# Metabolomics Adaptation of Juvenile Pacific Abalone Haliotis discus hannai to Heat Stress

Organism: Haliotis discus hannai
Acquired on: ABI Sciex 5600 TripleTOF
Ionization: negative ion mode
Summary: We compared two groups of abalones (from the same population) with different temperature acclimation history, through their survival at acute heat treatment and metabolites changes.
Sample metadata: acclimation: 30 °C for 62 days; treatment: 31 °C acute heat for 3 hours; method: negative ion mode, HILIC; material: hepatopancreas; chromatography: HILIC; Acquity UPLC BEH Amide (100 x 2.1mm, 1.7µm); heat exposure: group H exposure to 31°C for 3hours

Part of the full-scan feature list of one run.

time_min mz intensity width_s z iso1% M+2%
0.10 238.003 2.0e3 5 - - -
0.12 224.035 1.9e3 3 - - -
0.17 214.155 1.8e3 28 - - -
0.29 224.035 1.8e3 2 - - -
0.31 426.921 2.0e3 2 - - -
0.31 477.888 1.8e3 2 - - -
0.31 478.888 1.6e3 2 - - -
0.32 284.082 1.0e4 2 2 24 -
0.32 313.891 8.2e3 2 - - -
0.32 289.092 4.7e3 2 - - -
0.32 312.893 4.2e3 2 - - -
0.32 276.074 4.2e3 2 - - -
0.32 290.090 3.6e3 2 - - -
0.32 296.100 1.9e3 2 - - -
0.33 529.669 1.0e4 2 - - -
0.33 666.093 4.4e3 2 - - -
0.33 316.042 1.6e3 3 - - -
0.35 90.014 1.1e4 3 - - -
0.35 98.954 5.3e3 3 - - -
0.35 205.065 2.6e3 3 - - -
0.35 236.118 1.6e3 6 - - -
0.36 152.043 5.5e3 4 - - -
0.36 166.060 4.7e3 2 - - -
0.37 274.912 1.0e4 3 - - -
0.37 272.913 6.4e3 4 - - -
0.37 66.013 6.0e3 4 - - -
0.37 249.986 3.3e3 7 - - -
0.37 509.357 2.3e3 5 - - -
0.37 287.053 2.2e3 3 - - -
0.38 371.210 1.1e4 2 - - -
0.38 421.248 8.6e3 3 - - -
0.38 257.023 5.1e3 11 - - -
0.38 93.039 2.4e3 4 - - -
0.38 197.031 2.2e3 3 - - -
0.39 528.955 1.3e4 3 - - -
0.39 479.309 1.1e4 3 1 31 -
0.39 385.190 8.5e3 3 - - -
0.39 215.013 8.4e3 4 - - -
0.39 474.314 7.0e3 5 - - -
0.39 463.315 6.7e3 2 - - -
0.39 489.311 6.2e3 2 - - -
0.39 505.328 5.8e3 3 1 49 -
0.39 555.329 3.9e3 3 - - -
0.39 335.205 2.7e3 3 - - -
0.39 363.052 2.3e3 3 - - -
0.39 291.179 1.4e3 6 - - -
0.40 176.995 1.4e4 3 - - -
0.40 182.018 9.9e3 2 - - -
0.40 450.800 9.4e3 3 - - -
0.40 374.854 9.0e3 2 - - -
0.40 367.251 7.2e3 3 1 28 -
0.40 561.487 6.1e3 3 - - -
0.40 376.854 4.5e3 2 - - -
0.40 183.014 4.4e3 3 - - -
0.40 507.338 2.6e3 3 - - -
0.42 349.892 1.6e4 4 - - -
0.42 337.054 1.4e4 3 - - -
0.42 400.201 1.3e4 3 - - -
0.42 357.121 1.1e4 2 - - -
0.42 359.059 9.1e3 5 - - -
0.42 138.026 6.2e3 4 - - -
0.42 470.323 5.7e3 3 - - -
0.42 126.526 5.4e3 3 - - -
0.42 484.965 4.3e3 5 - - -
0.42 481.323 4.2e3 5 - - -
0.42 813.602 4.1e3 3 - - -
0.42 386.183 4.1e3 3 - - -
0.42 365.886 3.9e3 3 - - -
0.42 196.854 1.7e3 5 - - -
0.42 198.850 1.5e3 3 - - -
0.43 213.976 1.5e4 3 - - -
0.43 417.234 1.5e4 3 - - -
0.43 424.201 9.1e3 3 - - -
0.43 379.214 7.5e3 3 - - -
0.43 410.183 6.1e3 3 - - -
0.43 557.345 5.8e3 3 - - -
0.43 477.147 5.5e3 5 - - -
0.43 407.208 4.7e3 2 - - -
0.43 423.208 4.3e3 3 - - -
0.43 495.303 3.4e3 4 - - -
0.43 478.154 3.3e3 3 - - -
0.43 419.048 3.3e3 5 - - -
0.43 571.326 3.1e3 5 - - -
0.43 288.792 2.2e3 4 - - -
0.43 451.038 1.7e3 3 - - -
0.44 463.130 1.4e4 3 - - -
0.44 274.054 1.4e4 2 - - -
0.44 410.922 9.9e3 8 1 12 -
0.44 224.930 8.5e3 2 - - -
0.44 503.128 7.1e3 3 - - -
0.44 505.092 6.4e3 5 - - -
0.44 212.012 5.0e3 3 - - -
0.44 396.169 4.6e3 2 - - -
0.44 497.320 1.6e3 7 - - -
0.45 281.158 1.5e4 3 - - -
0.45 487.133 1.4e4 3 - - -
0.45 254.026 1.2e4 3 - - -
0.45 475.096 8.7e3 4 - - -
0.45 489.116 7.5e3 5 - - -
0.45 449.117 6.5e3 3 - - -
0.45 490.109 6.0e3 6 - - -
0.45 525.116 5.4e3 4 1 27 -
0.45 537.150 4.9e3 4 - - -
0.45 351.182 4.3e3 3 - - -
0.45 441.144 4.2e3 4 - - -
0.45 551.172 1.5e3 3 - - -
0.46 509.119 1.6e4 3 - - -
0.46 217.029 1.1e4 3 - - -
0.46 515.128 9.5e3 5 - - -
0.46 485.116 8.2e3 4 1 46 -
0.46 523.134 5.8e3 6 - - -
0.46 527.163 5.0e3 4 1 42 -
0.46 435.099 3.8e3 3 - - -
0.46 209.059 1.6e3 3 - - -
0.47 240.046 1.3e4 3 - - -
0.47 533.120 1.2e4 3 1 33 -
0.47 192.992 4.6e3 3 - - -
0.47 448.092 3.3e3 5 - - -
0.47 543.126 2.0e3 4 - - -
0.47 364.049 1.7e3 7 - - -
0.48 367.178 1.5e4 4 1 25 -
0.48 393.175 1.5e4 3 - - -
0.48 465.111 1.4e4 3 - - -
0.48 479.090 1.2e4 2 - - -
0.48 328.046 1.2e4 4 1 23 -
0.48 513.148 1.1e4 5 1 39 -
0.48 502.145 9.9e3 6 - - -
0.48 519.108 8.5e3 3 1 27 23
0.48 459.335 8.1e3 2 - - -
0.48 244.114 5.6e3 3 - - -
0.48 320.252 1.8e3 4 - - -
0.49 501.113 1.3e4 5 - - -
0.49 451.094 1.3e4 3 - - -
0.49 499.133 1.1e4 6 1 36 -
0.49 470.128 8.3e3 2 - - -
0.49 176.995 5.9e3 3 - - -
0.49 340.048 5.0e3 4 - - -
0.49 295.136 4.3e3 3 - - -
0.49 243.013 3.1e3 4 - - -
0.49 487.331 3.0e3 7 - - -
0.49 524.131 2.4e3 6 - - -
0.49 530.145 1.4e3 3 - - -
0.51 488.126 1.2e4 3 - - -
0.51 474.111 1.2e4 5 - - -
0.51 485.315 8.6e3 3 - - -
0.51 477.074 8.2e3 5 1 24 -
0.51 115.046 5.6e3 4 - - -
0.51 481.104 4.5e3 5 - - -
0.51 270.196 2.4e3 4 - - -
0.52 246.030 1.0e4 7 2 34 -
0.52 467.090 8.3e3 4 - - -
0.52 275.183 7.6e3 4 - - -
0.52 335.167 4.9e3 4 - - -
0.52 664.494 3.1e3 3 - - -
0.52 662.479 2.4e3 3 - - -
0.52 573.340 2.3e3 14 - - -
0.52 151.012 1.6e3 3 - - -
0.52 286.126 1.6e3 3 - - -
0.53 547.263 1.3e4 7 - - -
0.53 327.179 1.2e4 4 1 27 -
0.53 293.190 9.9e3 4 - - -
0.53 491.089 6.1e3 5 1 27 -
0.53 545.246 4.4e3 3 - - -
0.53 275.049 3.9e3 4 - - -
0.53 501.313 2.9e3 5 - - -
0.55 693.429 1.6e4 3 - - -
0.55 549.277 1.4e4 3 - - -
0.55 487.275 8.7e3 4 1 39 -
0.55 207.022 8.7e3 3 - - -
0.55 689.440 8.0e3 2 - - -
0.55 639.443 5.8e3 4 - - -
0.55 585.242 5.1e3 6 - - -
0.55 678.476 3.7e3 7 - - -
0.55 660.462 3.7e3 3 - - -
0.55 529.249 3.0e3 6 - - -
0.55 562.248 2.7e3 7 - - -
0.55 553.249 2.0e3 4 - - -
0.56 315.211 1.5e4 4 1 21 -
0.56 299.216 1.4e4 5 - - -
0.56 95.956 8.2e3 4 - - -
0.56 750.540 7.8e3 3 - - -
0.56 475.332 3.5e3 5 - - -
0.56 680.491 2.4e3 9 - - -
0.56 704.494 2.3e3 5 - - -
0.56 722.497 2.2e3 4 - - -
0.56 706.509 1.9e3 3 - - -
0.57 289.194 1.3e4 5 1 21 -
0.57 296.075 1.3e4 2 - - -
0.57 63.995 1.2e4 4 - - -
0.57 369.043 9.4e3 5 1 28 -
0.57 483.078 8.8e3 2 - - -
0.57 271.182 8.6e3 3 - - -
0.57 257.204 8.6e3 3 - - -
0.57 241.229 7.7e3 5 - - -
0.57 514.350 7.2e3 6 1 30 -
0.57 228.008 6.5e3 6 - - -
0.57 367.262 6.4e3 5 - - -
0.57 62.988 4.7e3 4 - - -
0.57 397.256 4.2e3 4 - - -
0.57 300.966 3.9e3 3 - - -
